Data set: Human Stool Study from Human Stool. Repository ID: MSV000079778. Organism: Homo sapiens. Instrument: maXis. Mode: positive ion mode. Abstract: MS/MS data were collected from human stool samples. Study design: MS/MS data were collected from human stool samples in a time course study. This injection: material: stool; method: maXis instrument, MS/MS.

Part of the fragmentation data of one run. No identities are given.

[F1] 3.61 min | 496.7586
110.0731	100
115.0888	28
120.0823	71
129.1009	50
134.0606	33
136.0752	46
156.0797	29
169.0969	33
173.0943	55
176.1044	31
177.1068	28
178.1343	49
180.1034	44
182.0849	30
184.0439	33
187.0893	39
196.0556	29
199.1858	65
222.1192	33
223.1121	32
223.1533	82
224.0978	33
237.1278	39
239.1029	31
249.1135	31
251.1482	35
265.1060	59
285.1302	31
308.1442	29
337.1755	45
357.1629	30
361.1621	29
383.2253	31
488.2425	32
494.2437	78
495.2257	39

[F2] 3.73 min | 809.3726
144.0693	23
155.0685	43
159.0647	21
173.0826	30
199.0875	21
199.0987	32
201.1245	29
216.1003	44
217.1135	24
231.0939	56
237.1259	22
244.0934	100
245.0766	21
255.1392	22
273.1404	35
274.1313	26
280.0697	24
301.1370	27
302.1593	20
312.1591	31
329.1319	31
330.1640	34
343.1668	52
367.1798	20
376.1292	22
444.2128	38
467.2184	28
469.2113	30
531.1857	25
555.2435	20
557.3149	26
566.2714	23
572.2626	21
675.2769	20
807.3847	32
809.3621	40

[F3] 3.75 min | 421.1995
110.0736	22
120.0814	21
129.1009	25
143.1202	19
147.1081	15
164.0724	12
187.1017	13
197.1075	12
201.1250	12
205.1217	12
210.0146	13
221.1336	14
223.1098	18
236.0038	16
240.1296	16
241.1416	13
244.1438	11
244.1595	12
247.1081	12
254.0123	14
258.1139	13
262.1415	12
263.1356	11
291.1274	16
291.1320	15
303.1348	27
318.1263	13
321.1475	19
321.1831	46
322.1728	22
335.1093	12
361.0944	15
403.1681	16
403.2032	16
419.1857	15
421.1983	100

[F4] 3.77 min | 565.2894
98.0616	1
110.0718	1
120.0814	2
129.1051	1
130.0853	1
136.0801	2
143.1180	1
147.1151	1
173.0835	1
175.1190	1
176.1114	1
180.1018	2
182.0776	2
187.1457	2
189.1252	1
201.1270	1
202.0908	1
215.1442	1
219.1234	1
226.1151	1
233.0882	1
234.1037	1
237.1245	1
244.0813	1
251.1016	2
251.1304	1
268.1214	1
286.1314	1
290.0876	1
301.1313	1
308.1059	1
308.1443	1
311.1687	1
318.1797	1
563.3600	1
565.2877	100

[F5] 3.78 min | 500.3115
120.0799	25
129.1019	18
133.0888	20
136.0771	52
143.1187	22
157.0990	44
157.1339	19
160.0948	17
167.0818	83
171.1133	24
173.1305	58
180.1045	16
183.1507	68
185.0933	76
186.0924	60
187.1053	20
194.1181	29
195.0841	19
201.1254	98
203.1396	67
211.1449	88
229.1583	29
244.1329	23
258.1067	19
272.1209	20
280.1670	76
290.1700	25
296.1652	17
298.1786	98
299.1770	34
300.1583	24
383.2682	20
387.2276	100
388.2290	24
498.2139	17
500.3153	59

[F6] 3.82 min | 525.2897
120.0806	17
136.0769	29
143.1203	8
150.0566	9
162.0955	9
169.1048	7
173.0971	8
180.1056	17
181.0587	8
184.0580	7
185.0958	10
187.1105	12
187.1445	7
196.1019	8
199.1842	9
200.1021	9
200.1309	10
215.1418	13
251.1235	7
257.1365	8
263.1378	11
266.1181	8
279.1357	16
288.1190	8
292.1357	7
293.1245	8
294.1239	8
303.0983	7
308.1665	8
323.1341	8
351.1819	7
352.1794	9
398.1837	9
399.1790	7
452.2412	7
525.2926	100

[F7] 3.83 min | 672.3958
101.0728	22
120.0821	31
129.1034	38
155.0692	35
166.0875	22
175.1236	31
180.1077	26
182.0799	37
185.1325	33
189.1236	28
196.1454	24
197.1312	34
214.1564	32
215.1420	28
227.0688	23
227.1732	29
229.1195	28
229.1534	36
230.1646	23
231.0994	38
242.1502	37
243.0862	31
243.1371	31
245.1154	31
300.1590	42
309.8631	37
314.1722	33
315.1693	28
347.1594	36
361.1565	25
373.1774	22
459.2475	23
467.2574	26
470.2765	28
669.2974	100
670.3063	48

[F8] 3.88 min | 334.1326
105.0730	28
114.0552	53
120.0822	100
121.0851	43
126.0947	29
129.1056	42
130.0689	34
132.0792	24
134.0581	27
136.0769	38
143.1165	36
146.0614	27
148.0784	72
149.0787	37
152.1084	36
164.0741	30
166.0877	68
173.1235	26
176.0727	63
182.1140	25
185.1061	36
187.1026	28
194.0839	60
203.0843	34
204.0732	27
204.1065	25
219.0816	29
229.1350	27
230.0910	25
231.1429	30
234.1503	24
240.0989	26
254.1090	24
258.1164	31
276.1210	26
298.1038	24

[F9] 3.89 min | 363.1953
110.0746	17
112.0772	7
120.0817	92
127.0488	9
129.1042	11
130.0860	12
131.0669	7
136.0816	7
144.0827	19
156.0751	7
162.0936	26
163.0902	16
173.1259	8
180.1051	10
187.0826	7
188.0393	26
189.0442	9
190.1109	8
196.0988	9
197.1080	7
207.1151	100
215.1198	12
216.0319	23
216.1239	7
243.1135	8
255.0868	7
256.1035	9
257.0980	7
262.1306	9
263.1414	27
266.1469	7
275.1324	8
279.1116	7
297.0939	7
361.1727	8
363.1964	49

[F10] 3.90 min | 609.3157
98.0618	1
120.0827	3
129.1026	2
132.1023	2
136.0773	6
159.0993	2
162.0649	1
163.0396	2
171.1135	1
180.1009	4
182.0945	1
184.0717	1
186.1165	1
201.1240	1
215.1422	2
216.1337	1
233.1601	1
240.1028	1
245.1265	1
254.1577	2
256.0974	2
274.1065	3
278.1118	1
279.1358	2
292.1039	2
293.1185	1
305.1878	1
329.1588	1
355.2104	1
443.1759	2
445.1245	1
473.1162	2
478.2786	1
578.2917	1
591.2914	1
609.3155	100

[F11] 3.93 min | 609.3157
110.0742	3
120.0806	4
129.1013	3
130.1090	2
132.0757	2
136.0755	6
155.0734	3
167.0420	2
173.1293	3
180.1028	5
185.0766	3
187.0887	4
196.0989	3
198.1151	3
204.0803	3
213.1538	3
218.1236	3
226.1106	2
229.1613	3
230.1035	3
234.1445	2
235.1353	3
256.0935	4
258.1093	3
263.1366	3
269.1061	3
274.1021	5
276.1212	3
292.0981	27
293.1067	3
305.1886	6
362.2067	4
401.1749	2
405.1485	2
607.2952	3
609.3161	100

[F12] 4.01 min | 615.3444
157.0982	28
158.1003	5
167.0843	55
168.0840	6
173.1328	17
180.1028	4
183.1163	8
185.0943	70
196.0966	6
201.1262	56
202.1268	8
203.1411	24
229.1207	21
229.1548	5
230.1243	5
252.1751	5
270.1835	9
280.1691	42
281.1728	5
290.1754	16
292.0989	35
293.1009	9
294.0993	8
295.0956	14
298.1788	21
300.1665	5
323.0974	5
326.1716	10
369.2167	9
387.2298	100
388.2324	21
389.2383	5
395.1948	17
396.2015	6
413.2092	11
508.2870	11

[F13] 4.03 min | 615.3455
120.0841	14
132.0721	9
157.1000	35
157.1357	9
167.0828	53
180.1040	11
183.1134	10
185.0959	62
186.0927	9
187.0742	11
188.0740	9
200.0494	11
201.1265	55
203.1438	31
215.1410	17
226.0856	9
228.1418	10
229.1194	18
229.1561	15
265.0821	9
280.1707	33
286.1425	14
290.1748	24
292.0997	100
293.1021	28
294.0999	14
295.0960	9
298.1822	29
300.1559	13
326.1703	11
369.2216	11
385.2139	12
387.2285	87
388.2314	22
389.2327	11
395.1959	13

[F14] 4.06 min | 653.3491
116.0723	1
123.0507	1
130.0556	1
136.0770	2
159.0912	2
159.1130	1
164.0729	2
171.1176	2
181.0509	2
181.1180	1
187.0738	2
205.0672	1
205.1076	1
216.0984	2
231.1122	1
233.1127	1
246.1141	1
261.1371	1
263.1460	2
270.0929	2
273.1201	1
290.1536	1
305.1158	1
318.1422	1
331.1357	1
347.1205	1
353.1449	1
396.1429	1
413.1896	1
452.2449	1
507.2096	1
518.2607	1
650.3376	1
651.3081	3
651.3496	2
653.3489	100

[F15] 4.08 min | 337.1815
120.0836	35
129.1013	10
136.0779	11
146.0649	10
150.0916	17
157.0803	17
163.0853	11
169.1072	13
170.0602	11
171.0956	35
172.1021	11
173.1097	41
180.1057	10
184.1034	11
185.1106	51
186.1146	16
191.0807	11
196.0992	10
197.1133	50
198.1153	10
199.1260	83
201.1053	11
201.1319	12
209.1115	15
210.1129	17
214.1114	29
215.1202	14
216.1241	10
225.1130	11
227.1213	100
228.1291	11
229.0478	11
245.1307	39
319.1706	15
320.1605	14
337.1833	23

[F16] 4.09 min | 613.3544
126.0937	1
136.0811	2
143.1196	2
155.0743	2
156.0789	1
167.0822	2
171.1156	2
180.1082	2
182.1276	1
185.0950	2
185.1303	2
189.0895	2
196.1014	4
200.0522	3
201.1294	2
215.1414	3
229.1303	2
230.1088	2
251.1225	2
274.0954	4
276.1252	1
284.1552	1
286.1439	1
290.0902	1
292.1024	35
293.1059	5
294.1004	4
301.1633	2
303.1706	2
305.1924	2
326.1786	2
331.1758	2
380.1571	1
387.2333	3
611.2753	2
613.3547	100

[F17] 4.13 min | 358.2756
115.0561	11
116.0779	12
120.0832	38
129.1054	13
130.0642	11
132.0842	12
132.1046	13
160.1021	10
166.0893	11
168.0735	10
181.1010	10
182.0575	11
183.1179	12
184.0724	20
199.1838	100
200.1881	10
201.1210	10
203.1206	12
206.1096	11
210.0879	12
212.1174	12
214.0531	10
215.1046	19
221.0985	11
225.1515	10
227.1810	30
236.1149	10
243.1110	14
245.1886	47
246.1932	20
253.1417	11
254.0781	11
266.1123	16
316.1439	10
344.2086	11
356.2187	15

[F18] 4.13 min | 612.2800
99.0451	4
102.0538	4
129.1052	6
136.0808	7
145.0553	3
156.0804	4
167.0778	4
173.1295	4
180.1061	9
182.0850	7
185.0897	4
196.1024	8
200.0512	5
201.1302	4
202.0801	5
203.1400	5
208.0948	4
212.0613	5
229.1531	4
256.0842	6
261.1038	4
262.1090	4
263.1475	10
274.0932	5
276.1323	4
290.1363	5
292.1012	100
293.1061	12
294.1036	6
303.1751	4
305.1910	6
306.1186	4
322.1490	4
387.2311	4
609.3331	4
610.3071	5

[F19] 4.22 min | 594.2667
120.0835	15
132.0772	35
136.0771	11
164.0729	22
180.1031	44
182.0819	37
183.0866	8
205.0930	7
210.0815	11
238.0818	8
256.0938	36
258.1095	17
260.1339	7
261.1295	7
274.1123	8
276.1230	9
290.0828	10
290.1362	100
291.1391	10
292.1415	7
303.1693	13
305.1839	10
321.1461	21
322.1520	9
324.1564	8
338.1061	46
339.1103	8
347.1727	9
375.1631	9
435.1890	20
436.2015	15
469.1828	27
470.1765	8
472.2064	10
591.2686	8
594.2647	65

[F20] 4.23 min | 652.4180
116.0722	18
120.0817	34
126.0893	19
133.0860	28
136.0772	21
163.0458	15
164.0716	61
165.0732	15
171.1145	18
177.1137	22
178.1185	17
180.1019	31
182.0826	100
189.0872	17
210.1163	16
215.1438	21
228.1277	13
232.1153	14
245.1113	17
249.1237	13
279.1419	15
307.1691	17
308.1768	14
327.1759	14
329.1479	15
331.1666	13
347.1616	22
375.2028	25
404.1628	15
406.1848	16
423.1915	13
431.1455	14
450.1375	13
488.2386	22
636.3895	14
650.3376	20

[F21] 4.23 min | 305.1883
109.0682	12
110.0973	14
124.0754	22
136.0771	43
146.0267	17
146.0651	16
152.0663	11
153.0707	16
157.0746	21
159.0942	17
160.0791	14
162.0925	13
164.0742	26
166.1209	17
167.0880	14
172.0431	27
173.1060	18
174.0692	18
175.0772	12
177.0649	12
179.0899	11
180.1039	100
181.1055	14
186.1156	14
189.0498	14
201.1019	19
202.0865	15
203.0894	14
223.0887	12
233.0661	13
242.1276	12
245.1302	13
260.1487	15
261.1084	19
269.1216	13
288.1283	13

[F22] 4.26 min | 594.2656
120.0819	9
121.0896	15
132.0793	10
136.0774	19
146.0931	9
148.0608	8
159.0965	11
164.0718	18
180.1028	59
181.1048	8
182.0819	23
184.0719	7
204.1040	8
216.1379	9
233.1194	9
233.1650	8
244.1333	9
258.1042	9
261.1622	10
263.1451	8
271.1083	8
272.1277	8
285.0381	10
290.1373	100
291.1419	16
321.1476	17
324.1384	9
338.1100	17
339.1015	8
347.1505	10
364.1380	9
376.1505	8
435.1846	10
480.1979	9
556.2341	9
594.2725	28

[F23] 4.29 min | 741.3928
111.0447	1
116.0695	1
129.1053	2
133.0908	2
136.0749	2
155.0685	1
156.0767	1
159.0946	1
164.0735	1
173.1229	1
180.1033	2
201.0868	1
201.1272	1
205.0985	1
215.1456	1
229.1244	1
229.1565	1
238.1199	1
244.1004	1
257.0858	1
258.1104	1
271.1826	1
301.1473	2
305.1877	1
315.1405	1
371.1534	1
371.2279	1
372.1926	1
383.1448	1
388.1296	1
416.1883	1
438.1669	1
447.2543	1
558.2528	1
561.7214	1
741.3939	100

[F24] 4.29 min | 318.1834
110.0625	12
118.0638	13
120.0828	23
124.0777	13
126.0941	17
129.1035	18
136.0758	20
137.0553	11
142.0887	14
145.0815	11
146.0621	33
146.0978	11
148.0736	12
150.0934	37
159.0920	20
164.1040	12
166.0822	15
170.0593	14
178.0888	27
180.1023	39
185.1057	11
187.0771	14
188.0720	69
195.0914	15
196.0978	100
197.0996	13
220.1337	14
227.1140	12
234.1126	21
239.1182	12
241.1221	13
243.1172	14
258.1576	14
259.1411	11
312.1522	12
316.2064	12

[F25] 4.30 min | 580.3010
132.0752	4
180.1022	25
181.1052	5
229.1558	2
258.1086	5
275.1366	3
276.1202	100
277.1229	16
278.1227	2
580.3027	8

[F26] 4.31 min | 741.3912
110.0730	5
120.0816	6
130.0693	5
133.0626	5
133.0781	5
136.0744	10
137.0562	5
155.0693	5
164.0699	4
168.1022	5
180.1017	9
183.1435	6
200.1462	5
201.1281	5
222.1502	5
229.1519	10
243.1340	5
245.1188	5
245.1239	5
261.1572	5
307.1585	5
312.1832	5
318.1397	5
322.1480	5
327.0882	5
333.1527	5
334.1780	5
421.1400	5
430.1413	5
437.1311	6
440.1884	5
450.1763	5
475.1516	5
511.3181	6
547.1132	5
741.3911	100

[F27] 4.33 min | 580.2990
132.0763	3
180.1015	26
181.1060	4
258.1072	5
276.1201	100
277.1225	16
580.2980	6

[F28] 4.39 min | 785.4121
111.0483	2
120.0766	2
127.0425	1
133.0862	4
136.0739	3
159.0950	2
171.1098	1
173.0804	2
180.1009	9
181.0506	2
182.0767	1
191.0862	2
201.1263	3
229.1536	3
235.1044	1
246.0794	2
258.1088	2
258.1506	1
261.0736	2
263.1411	2
287.1496	1
298.0971	1
322.1377	1
323.1339	2
340.1752	1
371.2166	1
390.2065	2
429.1686	1
454.1231	2
455.2222	1
459.2600	1
482.1732	1
483.2333	1
502.2467	3
609.2388	2
785.4104	100

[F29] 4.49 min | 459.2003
106.0660	5
108.0786	3
110.0702	2
116.0698	3
120.0808	4
124.0747	5
126.0915	3
150.0879	3
166.0868	100
167.0909	17
168.1059	6
180.1016	9
181.1094	4
187.1478	3
194.1195	2
196.1079	3
199.1810	3
209.1097	3
210.1070	3
223.0862	9
230.1588	3
245.1217	2
256.0954	3
272.1416	3
274.0940	32
275.0973	5
279.1032	3
293.0945	3
315.1367	3
327.1655	3
334.1120	6
346.1254	2
356.1852	2
399.1839	3
457.2107	3
459.2031	3

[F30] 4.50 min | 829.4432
99.0450	10
130.0826	19
155.0724	13
159.0780	10
166.0882	21
179.0734	10
180.1030	19
188.0673	9
205.0603	10
211.1014	11
215.1441	10
217.1437	10
229.1517	11
254.1578	10
263.1467	12
280.1581	9
286.1368	11
304.1725	9
305.1714	11
330.1281	9
331.0903	12
332.0844	10
338.1346	12
348.2208	10
367.1652	9
395.1546	9
442.0927	9
453.1800	9
459.1915	11
521.1786	9
525.2295	9
568.2972	9
631.2089	10
827.3657	10
827.4193	9
829.4421	100

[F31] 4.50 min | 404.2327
108.0823	28
118.0879	29
120.0828	35
127.0339	28
129.1032	42
136.0764	52
138.0946	29
144.0801	33
145.0211	35
150.0590	30
166.0831	66
168.1033	52
177.0563	34
180.1024	100
187.1024	27
189.0975	27
190.0741	28
196.0815	35
202.1414	46
208.0983	28
213.1030	38
215.1155	28
217.1310	40
227.1214	29
240.0965	30
241.1155	37
257.1031	29
259.1532	27
277.1318	28
279.1317	30
288.0887	32
304.1112	38
305.1550	45
311.1298	34
387.1650	43
389.1715	44

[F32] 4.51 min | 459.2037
106.0677	5
120.0826	5
126.0890	3
132.0777	5
135.0935	3
148.0762	3
164.0813	3
166.0874	100
167.0498	3
167.0937	14
168.1021	5
170.0629	3
180.1044	8
185.1664	5
187.1464	3
188.0833	3
199.1800	4
201.0974	3
211.1209	3
213.1624	6
214.0707	3
223.0878	10
224.0902	4
225.1311	3
228.0970	3
256.1287	5
274.0967	28
275.1013	8
291.0779	3
309.0887	6
313.1168	3
315.1327	4
316.1122	4
333.1657	3
333.1763	5
334.1211	5

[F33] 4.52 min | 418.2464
102.0535	4
108.0476	4
108.0798	4
113.0692	4
114.0668	23
126.0694	4
126.0919	4
128.0711	6
129.1006	7
130.0665	6
136.0786	6
138.0951	8
159.0934	6
160.1121	4
162.1316	4
180.1031	100
181.1073	16
184.0719	6
184.1006	4
186.1245	4
199.1153	5
226.1219	5
228.1040	4
232.0586	4
234.1041	5
234.1513	13
235.1534	6
262.1104	4
295.1656	8
305.1820	6
344.1561	4
348.1583	4
400.1240	4
416.1447	4
416.2416	5
418.2405	8

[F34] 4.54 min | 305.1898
95.0881	3
105.0718	2
108.0829	9
110.0988	4
120.0821	12
121.0896	8
124.0764	6
130.0662	2
136.0789	2
136.1159	2
138.0932	19
139.0937	3
146.0944	3
162.0929	6
166.0882	9
166.1318	2
167.0970	4
168.1060	4
171.1105	2
180.1033	100
181.1073	10
188.1052	3
200.1443	2
215.1230	2
229.1351	2
230.0917	2
230.1421	2
245.1656	11
246.1692	2
257.1326	2
258.1184	2

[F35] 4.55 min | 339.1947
108.0805	3
122.0652	4
126.0920	3
129.0715	2
136.0777	33
137.0812	6
138.0576	3
138.0913	3
139.0396	3
150.0942	2
162.0946	3
164.0724	100
165.0740	5
166.0873	2
168.0980	3
176.1046	2
180.1017	6
182.0834	18
183.0853	4
190.0603	3
192.0997	4
194.0807	4
198.0860	3
198.1161	6
207.1138	2
213.0796	2
214.1169	3
224.0931	3
232.1478	2
237.0846	3
239.1489	2
240.1426	2
279.1168	2
289.1671	3
323.1477	4
337.1526	2

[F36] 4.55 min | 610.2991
120.0822	3
156.0754	2
166.0866	2
180.1039	13
210.0717	2
228.0826	2
270.1006	2
288.1014	3
306.1155	100
307.1177	14
308.1154	8

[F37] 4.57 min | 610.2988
114.0691	2
120.0824	3
126.0907	3
180.1033	13
181.0537	2
181.1066	3
182.0865	2
210.1079	3
228.0816	3
229.1628	2
252.0864	2
267.1129	2
270.0947	2
273.1296	2
277.0977	2
288.1037	7
292.0888	2
304.1540	3
305.0886	2
305.1864	3
306.1149	100
307.1165	15
308.1094	6
344.1711	2
361.1786	3
608.2578	2

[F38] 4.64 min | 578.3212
116.0653	6
120.0819	10
166.0864	10
168.1010	10
178.0972	15
180.1012	37
182.1138	7
196.1084	40
197.1135	6
198.0879	6
202.0937	9
214.1222	6
217.0993	8
224.1033	14
229.1575	9
235.1063	6
242.1508	6
256.1343	6
268.1276	19
272.1259	12
274.1424	17
276.1048	11
284.1279	24
285.1265	9
286.1414	100
287.1422	11
288.1493	9
305.1879	6
343.1575	6
358.1278	7
374.1640	8
420.2074	6
433.2086	8
436.1552	7
576.3071	22
578.3192	58

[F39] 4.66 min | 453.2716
111.0460	6
112.0867	6
120.0790	6
136.0778	6
138.0912	7
139.0846	6
140.0674	5
155.0787	6
156.0855	6
168.1005	6
180.1017	100
181.1048	10
182.1187	19
183.1531	6
196.1005	8
207.0884	7
210.1116	6
223.0875	19
224.0891	6
225.1266	16
229.1560	7
236.1014	6
252.1370	6
253.1674	6
255.1179	7
258.1087	10
275.1834	8
276.1201	7
293.1844	7
310.1214	6
327.1724	7
328.1823	7
331.1648	9
336.1944	7
345.1176	6
363.1476	7

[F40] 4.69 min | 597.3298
126.0916	14
136.0756	7
143.1142	7
164.0707	8
166.0861	8
168.1038	9
170.0573	8
180.1023	91
181.1062	11
192.0738	7
196.0966	7
215.0799	8
244.1171	7
256.0771	17
258.1095	14
259.1125	9
274.0838	18
275.0881	11
290.1319	19
291.1378	8
292.0978	100
293.0998	13
294.0973	10
296.1178	14
302.0823	9
305.1832	11
306.1870	10
314.1382	7
343.1577	8
344.1776	15
345.1855	22
420.1751	7
470.2671	9
472.2430	19
595.3412	7
597.3352	28
